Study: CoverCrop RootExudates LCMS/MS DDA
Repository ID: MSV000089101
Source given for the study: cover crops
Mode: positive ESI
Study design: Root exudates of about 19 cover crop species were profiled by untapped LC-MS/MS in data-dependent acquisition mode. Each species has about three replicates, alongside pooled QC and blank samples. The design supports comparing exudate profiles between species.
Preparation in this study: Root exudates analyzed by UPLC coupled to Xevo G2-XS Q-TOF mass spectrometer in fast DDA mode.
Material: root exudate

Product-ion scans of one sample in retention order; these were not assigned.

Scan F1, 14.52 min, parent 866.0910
(140.0523 | 16)
(462.9224 | 18)
(620.2004 | 16)
(623.4110 | 19)
(643.9808 | 21)
(648.6925 | 21)
(698.7153 | 15)
(751.7181 | 17)
(767.5346 | 19)
(817.2087 | 16)
(823.6085 | 24)
(824.9445 | 14)
(838.2338 | 30)
(866.0929 | 999)

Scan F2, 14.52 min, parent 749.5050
(74.0950 | 426)
(103.0842 | 491)
(410.2761 | 835)
(461.8727 | 459)
(475.3117 | 770)
(494.3181 | 508)
(542.6946 | 442)
(573.4727 | 360)
(652.4494 | 999)
(678.4780 | 426)
(703.4830 | 377)
(721.8121 | 508)
(728.1254 | 557)
(732.5425 | 491)

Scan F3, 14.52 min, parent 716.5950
(133.0828 | 162)
(233.1497 | 180)
(349.3026 | 216)
(405.2506 | 306)
(507.3693 | 180)
(518.2905 | 207)
(535.1229 | 180)
(535.9349 | 189)
(687.8054 | 396)
(688.1192 | 369)
(689.4318 | 207)
(693.4484 | 198)
(716.5853 | 999)

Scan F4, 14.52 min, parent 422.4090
(340.3565 | 999)
(341.3494 | 30)
(341.3670 | 51)
(341.3766 | 31)

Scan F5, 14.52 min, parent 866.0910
(291.2168 | 17)
(295.2480 | 19)
(391.3079 | 19)
(791.5157 | 20)
(793.5174 | 19)
(805.1757 | 15)
(811.5249 | 35)
(815.5683 | 45)
(826.0485 | 18)
(829.5897 | 20)
(831.6161 | 22)
(837.2172 | 19)
(843.5708 | 16)
(866.0875 | 999)

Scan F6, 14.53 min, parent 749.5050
(151.0837 | 66)
(206.1425 | 61)
(217.1468 | 52)
(228.1557 | 52)
(311.2213 | 61)
(375.0760 | 84)
(466.2602 | 57)
(533.3345 | 48)
(544.6575 | 63)
(579.3947 | 48)
(691.9562 | 75)
(708.9814 | 59)
(726.4960 | 68)
(749.5132 | 999)

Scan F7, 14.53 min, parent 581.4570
(157.1048 | 245)
(175.1354 | 317)
(207.1409 | 257)
(256.2636 | 167)
(282.2817 | 419)
(325.3196 | 245)
(325.3335 | 245)
(343.3360 | 999)
(389.2566 | 132)
(464.8500 | 120)
(465.0743 | 155)
(500.4160 | 161)
(553.3464 | 150)
(564.5684 | 126)

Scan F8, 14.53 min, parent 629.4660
(89.0635 | 148)
(186.1048 | 382)
(241.1993 | 164)
(255.1672 | 203)
(329.1989 | 156)
(373.2336 | 156)
(426.1434 | 156)
(460.2572 | 148)
(498.2956 | 164)
(499.4569 | 172)
(523.5430 | 156)
(548.7839 | 164)
(593.3755 | 343)
(629.4750 | 999)

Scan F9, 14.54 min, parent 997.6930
(115.0788 | 72)
(405.2635 | 67)
(506.8911 | 53)
(682.7067 | 56)
(693.4532 | 56)
(784.8735 | 64)
(869.6025 | 72)
(914.6132 | 58)
(950.6429 | 56)
(953.4697 | 61)
(955.5552 | 92)
(956.6200 | 56)
(962.3051 | 106)
(997.6788 | 999)

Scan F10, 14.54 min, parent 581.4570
(101.0604 | 209)
(187.0722 | 488)
(207.1228 | 209)
(225.1126 | 201)
(244.1720 | 209)
(282.2844 | 999)
(325.3277 | 751)
(335.2830 | 364)
(343.3268 | 163)
(352.3352 | 248)
(361.3264 | 163)
(371.7351 | 163)
(482.8161 | 163)
(555.3553 | 441)

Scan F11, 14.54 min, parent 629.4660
(89.0588 | 500)
(189.0719 | 666)
(223.1313 | 566)
(275.1849 | 516)
(373.2436 | 999)
(374.2452 | 949)
(377.1167 | 516)
(386.1832 | 416)
(407.2234 | 350)
(417.9683 | 500)
(519.2415 | 683)
(552.4813 | 367)
(594.5139 | 333)
(610.0640 | 416)

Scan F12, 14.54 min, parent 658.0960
(115.0775 | 124)
(227.1076 | 145)
(290.1630 | 161)
(319.2298 | 140)
(459.2723 | 238)
(468.6585 | 161)
(479.5059 | 419)
(558.3962 | 129)
(563.3913 | 140)
(599.4631 | 135)
(624.4212 | 161)
(638.4142 | 135)
(641.5999 | 155)
(658.0986 | 999)
